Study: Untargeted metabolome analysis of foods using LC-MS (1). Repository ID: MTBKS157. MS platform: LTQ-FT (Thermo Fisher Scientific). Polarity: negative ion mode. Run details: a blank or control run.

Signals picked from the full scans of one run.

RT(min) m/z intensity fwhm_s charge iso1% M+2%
36.99 394.612 7.9e2 28 - - -
37.20 394.599 8.4e2 15 - - -
37.24 690.525 9.3e2 20 - - -
37.28 789.175 8.8e2 18 - - -
37.28 552.428 7.2e2 22 - - -
37.32 789.197 1.0e3 17 - - -
37.40 1381.071 8.2e2 63 - - -
37.49 690.576 1.6e3 10 - - -
37.49 613.846 1.6e3 10 - - -
37.49 789.224 1.1e3 17 - - -
37.49 552.464 9.7e2 12 - - -
37.49 424.974 8.4e2 14 - - -
37.52 690.560 1.6e3 35 - - -
37.65 690.541 1.5e3 15 - - -
37.65 613.811 1.5e3 18 - - -
37.65 789.180 1.1e3 13 - - -
37.65 552.432 9.7e2 15 - - -
37.78 789.219 1.2e3 10 - - -
37.78 552.456 1.1e3 31 - - -
37.78 424.969 8.0e2 10 - - -
37.95 690.546 1.6e3 13 - - -
37.95 613.819 1.5e3 18 - - -
37.95 789.191 1.1e3 23 - - -
37.95 394.602 8.5e2 23 - - -
38.04 613.807 1.2e3 10 - - -
38.04 552.428 7.4e2 10 - - -
38.17 690.556 1.5e3 22 - - -
38.17 613.830 1.5e3 20 - - -
38.17 789.206 1.1e3 83 - - -
38.17 552.449 1.1e3 65 - - -
38.17 424.962 8.4e2 18 - - -
38.20 394.612 7.2e2 12 - - -
38.29 690.543 1.4e3 20 - - -
38.29 394.602 7.7e2 20 - - -
38.41 552.417 8.7e2 22 - - -
38.45 552.426 1.1e3 38 - - -
38.45 394.594 7.9e2 30 - - -
38.50 789.175 1.2e3 28 - - -
38.54 552.432 9.0e2 35 - - -
38.58 690.530 1.6e3 28 - - -
38.58 613.806 1.5e3 28 - - -
38.71 424.945 8.1e2 30 - - -
38.74 690.546 1.5e3 17 - - -
38.74 552.438 1.0e3 26 - - -
38.88 424.963 7.7e2 23 - - -
38.92 690.560 1.5e3 15 - - -
38.92 613.839 1.4e3 12 - - -
38.92 789.209 1.1e3 15 - - -
38.96 552.447 9.5e2 17 - - -
39.00 394.603 7.3e2 45 - - -
39.08 613.793 1.3e3 7 - - -
39.08 789.157 1.1e3 19 - - -
39.12 552.426 8.3e2 17 - - -
39.20 424.957 7.1e2 29 - - -
39.23 690.542 1.4e3 34 - - -
39.23 613.817 1.4e3 27 - - -
39.23 789.192 1.1e3 20 - - -
39.40 552.450 7.8e2 30 - - -
39.44 394.615 9.8e2 30 - - -
39.44 424.967 8.8e2 12 - - -
39.48 613.859 8.4e2 15 - - -
39.61 613.829 1.3e3 12 - - -
39.61 552.446 8.5e2 15 - - -
39.61 394.610 7.2e2 27 - - -
39.69 690.530 1.5e3 15 - - -
39.69 613.807 1.5e3 8 - - -
39.69 552.427 1.0e3 7 - - -
39.69 424.947 8.3e2 20 - - -
39.77 424.971 8.3e2 69 - - -
39.82 690.569 1.7e3 76 - - -
39.86 394.614 8.3e2 15 - - -
40.02 424.975 7.3e2 26 - - -
40.02 394.621 7.1e2 31 - - -
40.06 1381.101 8.0e2 43 - - -
40.11 690.556 1.5e3 15 - - -
40.14 394.616 8.3e2 17 - - -
40.19 613.841 1.6e3 65 - - -
40.19 789.219 1.3e3 70 - - -
40.19 552.458 1.0e3 38 - - -
40.19 460.385 7.4e2 26 - - -
40.23 1265.985 2.0e3 678 - - -
40.36 690.544 1.1e3 16 - - -
40.36 613.813 9.1e2 11 - - -
40.36 690.533 8.8e2 18 - - -
40.41 613.834 1.5e3 16 - - -
40.50 613.874 1.1e3 11 - - -
40.50 789.257 9.9e2 14 - - -
40.54 613.862 1.6e3 10 - - -
40.54 690.591 1.6e3 10 - - -
40.54 789.244 1.1e3 13 - - -
40.54 552.477 1.0e3 15 - - -
40.54 424.984 8.3e2 10 - - -
40.63 552.466 1.0e3 15 - - -
40.63 424.976 7.7e2 23 - - -
40.84 690.557 1.5e3 22 - - -
40.84 613.830 1.5e3 27 - - -
40.84 789.204 1.2e3 22 - - -
40.84 552.448 1.0e3 17 - - -
40.84 1381.075 7.9e2 32 - - -
40.89 424.955 8.8e2 63 - - -
